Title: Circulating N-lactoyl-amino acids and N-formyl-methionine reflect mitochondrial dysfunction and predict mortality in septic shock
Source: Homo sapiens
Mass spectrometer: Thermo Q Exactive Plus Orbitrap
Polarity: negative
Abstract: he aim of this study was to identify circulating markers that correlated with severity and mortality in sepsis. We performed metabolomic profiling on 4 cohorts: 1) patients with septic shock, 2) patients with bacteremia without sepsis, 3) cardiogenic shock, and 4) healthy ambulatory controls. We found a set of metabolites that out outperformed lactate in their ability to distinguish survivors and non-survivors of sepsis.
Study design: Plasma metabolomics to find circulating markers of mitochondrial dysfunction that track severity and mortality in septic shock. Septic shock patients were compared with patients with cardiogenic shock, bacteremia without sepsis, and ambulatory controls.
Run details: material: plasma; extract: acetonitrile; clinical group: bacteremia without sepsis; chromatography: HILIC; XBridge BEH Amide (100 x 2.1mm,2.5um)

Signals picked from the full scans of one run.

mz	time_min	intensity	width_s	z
307.068	4.08	1.1e5	14	-
174.038	4.10	6.8e5	12	-
291.996	4.10	4.9e5	8	-
164.065	4.10	4.2e5	8	-
274.003	4.10	4.0e5	5	-
270.976	4.10	3.4e5	7	-
147.030	4.10	3.2e5	9	-
257.035	4.10	2.9e5	5	-
335.116	4.10	2.8e5	6	-
92.518	4.10	2.6e5	5	-
277.074	4.10	1.9e5	8	-
280.084	4.10	1.8e5	8	-
262.987	4.10	1.7e5	11	-
250.073	4.10	1.7e5	12	-
269.979	4.10	1.5e5	7	-
351.111	4.10	1.4e5	6	-
164.142	4.10	1.2e5	6	-
305.009	4.10	1.1e5	7	-
436.914	4.10	1.1e5	7	-
291.000	4.10	1.1e5	9	-
378.242	4.10	1.0e5	14	-
339.056	4.10	9.5e4	7	-
138.037	4.10	9.2e4	13	-
196.008	4.10	8.9e4	15	-
135.027	4.10	8.7e4	10	-
442.142	4.10	8.3e4	8	-
272.990	4.10	7.5e4	8	-
118.031	4.12	5.6e5	8	-
71.014	4.12	5.2e5	7	-
356.071	4.12	5.1e5	7	-
359.081	4.12	4.9e5	8	-
74.024	4.12	4.7e5	6	-
93.039	4.12	4.6e5	7	-
424.151	4.12	3.1e5	5	-
427.161	4.12	2.8e5	5	-
273.986	4.12	2.7e5	10	-
390.144	4.12	2.4e5	5	-
88.569	4.12	2.1e5	7	-
196.048	4.12	2.1e5	6	-
147.066	4.12	2.0e5	5	-
331.033	4.12	1.9e5	6	-
114.024	4.12	1.8e5	8	-
399.113	4.12	1.7e5	7	-
402.124	4.12	1.5e5	9	-
146.983	4.12	1.5e5	10	-
327.130	4.12	1.4e5	6	-
195.066	4.12	1.3e5	7	-
157.123	4.12	1.3e5	70	-
283.023	4.12	1.2e5	11	-
279.088	4.12	1.1e5	7	-
367.089	4.12	9.8e4	12	-
143.108	4.12	9.5e4	93	-
246.075	4.14	6.1e5	7	-
222.030	4.14	5.7e5	9	1
115.021	4.14	5.3e5	8	-
91.555	4.14	3.1e5	7	-
89.485	4.14	2.9e5	6	-
176.002	4.14	2.4e5	6	-
117.034	4.14	1.6e5	8	-
220.022	4.14	1.4e5	7	-
226.057	4.14	1.2e5	9	-
114.936	4.14	9.6e4	22	-
146.061	4.14	9.0e4	5	-
301.060	4.14	8.4e4	11	-
160.041	4.14	7.3e4	9	-
154.012	4.14	7.1e4	12	-
217.012	4.14	6.9e4	8	-
136.041	4.14	5.2e4	21	-
92.025	4.16	4.9e5	8	-
205.078	4.16	4.6e5	5	-
202.068	4.16	4.2e5	3	-
185.043	4.16	4.0e5	6	-
215.073	4.16	3.7e5	3	-
196.082	4.16	2.7e5	5	-
117.056	4.16	2.6e5	8	-
89.036	4.16	2.5e5	10	-
215.054	4.16	2.3e5	3	-
245.064	4.16	2.3e5	8	-
218.064	4.16	1.9e5	3	-
89.035	4.16	1.8e5	6	-
209.067	4.16	1.8e5	12	-
279.095	4.16	1.6e5	12	-
304.034	4.16	1.4e5	6	-
343.044	4.16	1.2e5	12	-
146.025	4.16	1.1e5	85	-
217.061	4.16	1.0e5	3	-
221.020	4.16	9.1e4	8	-
276.077	4.16	8.7e4	7	-
116.973	4.18	4.6e5	21	-
149.993	4.18	1.3e5	12	-
99.020	4.18	1.1e5	8	-
249.049	4.18	7.9e4	5	-
132.027	4.20	1.3e5	13	-
334.043	4.20	8.9e4	15	-
146.966	4.22	2.1e5	18	-
221.006	4.22	1.7e5	9	-
118.970	4.22	1.4e5	15	-
312.823	4.22	6.3e4	11	-
222.968	4.22	4.2e4	10	-
131.084	4.24	3.6e5	8	-
294.156	4.24	3.5e5	6	-
223.097	4.24	3.1e5	5	-
116.072	4.24	2.5e5	6	-
336.658	4.24	1.8e5	7	2
114.936	4.24	9.7e4	33	-
245.111	4.24	8.6e4	5	-
187.019	4.24	8.4e4	11	-
229.048	4.24	8.4e4	7	-
317.149	4.24	6.7e4	4	-
228.064	4.24	6.6e4	6	-
273.075	4.24	5.6e4	7	-
195.906	4.24	5.5e4	25	-
272.883	4.24	5.3e4	6	-
334.086	4.24	4.6e4	5	-
209.934	4.24	4.3e4	8	-
191.108	4.24	4.3e4	18	-
214.019	4.24	4.2e4	5	-
76.959	4.24	4.1e4	10	-
122.036	4.24	4.1e4	36	-
156.998	4.24	3.9e4	38	-
158.082	4.25	3.0e5	7	-
185.022	4.25	2.7e5	12	-
170.080	4.25	2.4e5	6	-
88.041	4.25	2.1e5	4	-
283.164	4.25	2.0e5	5	-
252.083	4.25	1.5e5	6	-
186.077	4.25	1.2e5	5	-
294.094	4.25	1.1e5	6	-
270.050	4.25	8.2e4	5	-
226.075	4.25	8.0e4	6	-
151.061	4.25	6.8e4	6	-
195.075	4.25	6.7e4	4	-
242.101	4.25	5.6e4	5	-
136.863	4.25	5.5e4	12	-
173.082	4.25	4.7e4	5	-
275.036	4.25	4.4e4	8	-
253.019	4.25	3.4e4	8	-
115.004	4.25	3.3e4	40	-
252.979	4.25	2.7e4	7	-
269.055	4.27	5.7e5	6	-
126.905	4.27	3.8e5	4	-
271.052	4.27	1.8e5	6	-
233.078	4.27	1.6e5	6	-
143.046	4.27	1.3e5	6	-
306.050	4.27	8.2e4	8	-
296.074	4.27	7.7e4	7	-
280.097	4.27	4.7e4	7	-
125.036	4.27	4.6e4	11	-
130.900	4.27	4.4e4	5	-
129.282	4.27	4.1e4	5	-
159.066	4.27	2.9e4	14	-
91.051	4.29	5.1e5	5	-
838.844	4.29	3.5e5	6	1
837.847	4.29	2.4e5	6	-
833.806	4.29	2.1e5	5	-
103.015	4.29	1.9e5	5	-
797.829	4.29	1.7e5	6	-
835.868	4.29	1.7e5	6	-
857.851	4.29	1.1e5	6	-
541.265	4.29	7.1e4	5	-
250.982	4.29	6.6e4	18	-
157.051	4.29	5.2e4	11	-
145.051	4.29	4.9e4	12	-
153.031	4.31	3.3e5	6	-
301.021	4.31	2.4e5	6	-
265.044	4.31	2.4e5	6	-
574.092	4.31	1.3e5	5	-
325.066	4.31	1.1e5	6	-
106.041	4.31	7.9e4	54	-
328.040	4.31	7.0e4	7	-
110.025	4.31	5.5e4	22	-
303.018	4.31	5.4e4	6	-
220.063	4.31	5.1e4	9	-
267.091	4.31	3.0e4	40	-
183.041	4.31	2.8e4	7	-
327.045	4.31	2.8e4	5	-
959.871	4.33	3.5e5	6	1
306.058	4.33	2.0e5	6	-
294.113	4.33	1.2e5	6	2
212.003	4.33	1.0e5	5	-
327.024	4.33	9.5e4	6	-
350.039	4.33	8.6e4	7	-
580.113	4.33	8.0e4	5	-
416.011	4.33	5.4e4	5	-
244.060	4.33	5.1e4	7	-
116.934	4.33	4.7e4	38	-
347.048	4.33	4.6e4	5	-
168.013	4.33	4.1e4	5	-
407.069	4.33	3.8e4	6	-
427.086	4.35	1.3e5	5	-
175.018	4.35	8.3e4	5	-
412.039	4.35	7.2e4	7	-
124.023	4.35	6.6e4	5	-
449.068	4.35	6.1e4	5	-
141.022	4.35	5.0e4	25	-
130.931	4.35	3.9e4	49	-
389.022	4.38	3.6e5	6	-
139.026	4.38	3.2e5	9	-
240.975	4.38	3.0e5	9	-
97.005	4.38	2.6e5	9	-
184.013	4.38	2.6e5	9	-
96.021	4.38	2.2e5	9	-
204.998	4.38	2.0e5	9	-
265.019	4.38	1.8e5	9	-
367.039	4.38	1.0e5	5	-
242.972	4.38	9.3e4	10	-
347.023	4.38	9.2e4	9	-
322.978	4.38	7.4e4	9	-
300.952	4.38	7.3e4	6	-
446.980	4.38	7.2e4	6	-
369.004	4.38	7.2e4	9	-
267.994	4.38	5.8e4	7	-
161.008	4.38	5.8e4	12	-
122.000	4.38	5.6e4	7	-
471.024	4.38	5.3e4	6	-
186.987	4.38	5.2e4	7	-
304.017	4.38	5.2e4	7	-
308.983	4.38	5.1e4	9	-
404.981	4.38	4.2e4	5	-
226.980	4.38	4.0e4	7	-
298.933	4.38	3.7e4	7	-
357.110	4.38	3.1e4	6	-
325.998	4.38	2.7e4	7	-
350.994	4.38	2.7e4	6	-
197.969	4.38	2.5e4	7	-
166.002	4.38	2.4e4	5	-
146.046	4.40	1.9e5	6	-
613.360	4.40	1.3e5	6	1
244.094	4.40	6.8e4	7	-
217.053	4.40	6.2e4	9	-
268.991	4.40	5.6e4	7	-
429.026	4.40	5.4e4	7	-
243.995	4.40	5.3e4	7	-
154.062	4.40	5.2e4	9	-
287.001	4.40	4.1e4	9	-
90.992	4.40	3.6e4	5	-
161.992	4.40	3.5e4	6	-
106.986	4.40	3.4e4	11	-
390.986	4.40	3.4e4	7	-
157.062	4.40	3.3e4	34	-
178.062	4.40	3.1e4	30	-
219.078	4.42	2.1e5	7	-
216.088	4.42	1.2e5	5	-
156.013	4.42	7.0e4	53	-
144.030	4.42	5.7e4	9	-
277.120	4.42	3.6e4	7	-
188.057	4.42	3.5e4	9	-
225.113	4.42	3.4e4	6	-
223.009	4.42	2.9e4	6	-
300.930	4.42	2.6e4	5	-
80.012	4.42	2.2e4	19	-
212.091	4.44	5.6e5	6	1
143.071	4.44	3.5e5	6	-
194.906	4.44	3.3e5	24	-
170.080	4.44	2.6e5	6	-
131.084	4.44	1.8e5	7	-
252.083	4.44	1.3e5	6	-
294.094	4.44	8.7e4	6	-
344.959	4.44	6.2e4	13	-
195.075	4.44	4.7e4	6	-
238.911	4.44	3.7e4	19	-
334.086	4.44	3.7e4	5	-
235.073	4.44	3.6e4	9	-
228.065	4.44	3.4e4	5	-
121.944	4.44	3.3e4	11	-
426.962	4.44	2.8e4	11	-
235.954	4.44	2.4e4	10	-
150.002	4.44	2.4e4	7	-
188.046	4.46	2.3e5	7	-
283.164	4.46	1.2e5	6	-
156.965	4.46	8.0e4	25	-
74.962	4.46	7.9e4	27	-
262.956	4.46	7.9e4	22	-
146.082	4.46	6.7e4	7	-
215.065	4.46	5.2e4	6	-
214.070	4.46	4.8e4	6	-
280.979	4.46	4.6e4	15	-
376.097	4.46	2.7e4	5	-
181.037	4.48	1.5e5	5	-
164.978	4.48	5.6e4	25	-
188.939	4.48	3.7e4	13	-
174.041	4.48	3.6e4	17	-
185.022	4.48	2.8e4	9	-
181.010	4.50	5.4e5	19	1
116.973	4.50	4.1e5	7	-
246.981	4.50	3.1e5	15	1
204.971	4.50	2.5e5	12	-
152.996	4.50	1.6e5	5	-
263.013	4.50	1.3e5	15	-
100.986	4.50	1.2e5	28	-
328.985	4.50	1.2e5	15	-
286.974	4.50	1.1e5	13	-
222.937	4.50	1.1e5	24	-
305.024	4.50	8.6e4	13	-
220.945	4.50	8.3e4	15	-
345.016	4.50	7.8e4	10	-
282.156	4.50	7.4e4	6	-
270.943	4.50	7.4e4	10	-
189.067	4.50	6.4e4	9	-
304.940	4.50	6.1e4	13	-
368.977	4.50	5.8e4	10	-
351.178	4.50	5.3e4	5	-
320.971	4.50	5.0e4	15	-
141.023	4.50	4.9e4	21	-
302.948	4.50	4.9e4	10	-
238.969	4.50	4.8e4	24	-
262.930	4.50	4.0e4	17	-
154.947	4.50	4.0e4	30	-
410.988	4.50	3.9e4	10	-
204.913	4.50	3.6e4	12	-
344.933	4.50	3.0e4	6	-
173.958	4.50	2.9e4	25	-
386.943	4.50	2.9e4	6	-
158.962	4.50	2.7e4	17	-
387.027	4.50	2.6e4	17	-
101.981	4.50	2.5e4	11	-
306.937	4.50	2.3e4	5	-
133.051	4.52	4.4e5	5	-
283.079	4.52	3.6e5	7	1
172.958	4.52	2.4e5	30	-
223.020	4.52	1.7e5	21	-
211.083	4.52	1.4e5	9	-
282.006	4.52	1.1e5	9	-
220.083	4.52	9.8e4	15	-
157.037	4.52	6.0e4	13	-
200.987	4.52	5.6e4	13	-
233.057	4.52	5.6e4	12	-
304.045	4.52	5.3e4	6	-
352.946	4.52	4.4e4	7	-
196.984	4.52	4.2e4	13	-
264.086	4.52	3.8e4	6	-
280.104	4.52	3.5e4	7	-
137.036	4.54	3.6e5	7	-
144.067	4.54	3.0e5	7	-
198.039	4.54	1.7e5	5	-
220.021	4.54	1.3e5	5	-
93.046	4.54	9.5e4	5	-
117.929	4.54	8.2e4	25	-
193.035	4.54	3.8e4	12	-
117.031	4.54	2.8e4	11	-
142.051	4.56	5.3e5	7	1
230.047	4.56	4.2e5	7	-
98.949	4.56	4.1e5	5	-
206.003	4.56	3.6e5	6	-
124.002	4.56	2.9e5	44	-
300.113	4.56	2.4e5	7	-
138.017	4.56	2.4e5	6	-
233.022	4.56	2.3e5	6	-
287.069	4.56	2.1e5	5	-
173.994	4.56	1.8e5	5	-
270.040	4.56	1.2e5	5	-
100.946	4.56	1.2e5	16	-
208.000	4.56	1.2e5	6	-
337.126	4.56	1.0e5	7	-
232.026	4.56	8.4e4	7	-
201.013	4.56	7.0e4	5	-
279.089	4.56	6.4e4	5	-
76.012	4.56	6.2e4	6	-
312.050	4.56	5.4e4	5	-
352.043	4.56	5.0e4	5	-
394.052	4.56	4.0e4	8	-
236.953	4.56	3.6e4	21	-
92.005	4.56	2.3e4	6	-
150.040	4.58	4.7e5	10	1
319.077	4.58	3.7e5	6	-
188.036	4.58	3.4e5	7	-
159.030	4.58	3.4e5	5	-
260.072	4.58	2.9e5	5	-
173.057	4.58	2.8e5	11	-
260.024	4.58	2.4e5	10	-
322.009	4.58	1.7e5	7	-
199.059	4.58	1.7e5	13	-
100.041	4.58	1.5e5	11	-
285.094	4.58	1.4e5	5	-
146.046	4.58	1.2e5	7	-
340.125	4.58	1.2e5	5	-
290.068	4.58	6.0e4	5	-
365.120	4.58	5.6e4	5	-
120.997	4.58	5.1e4	6	-
194.046	4.58	3.9e4	11	-
149.041	4.58	2.9e4	6	-
126.020	4.60	6.2e5	10	1
222.099	4.60	5.8e5	7	1
369.134	4.60	5.1e5	10	1
371.150	4.60	3.5e5	6	1
302.661	4.60	1.5e5	6	-
82.030	4.60	1.2e5	10	-
516.024	4.60	8.1e4	8	-
172.062	4.60	7.8e4	11	-
456.004	4.60	7.0e4	7	-
473.970	4.60	6.3e4	7	-
197.093	4.60	3.6e4	24	-
334.046	4.60	3.4e4	5	-
132.997	4.60	2.4e4	7	-
434.021	4.62	5.0e5	8	1
255.088	4.62	2.7e5	5	-
498.014	4.62	1.6e5	8	-
211.002	4.62	9.2e4	4	-
451.988	4.62	7.4e4	8	-
259.013	4.62	7.3e4	4	-
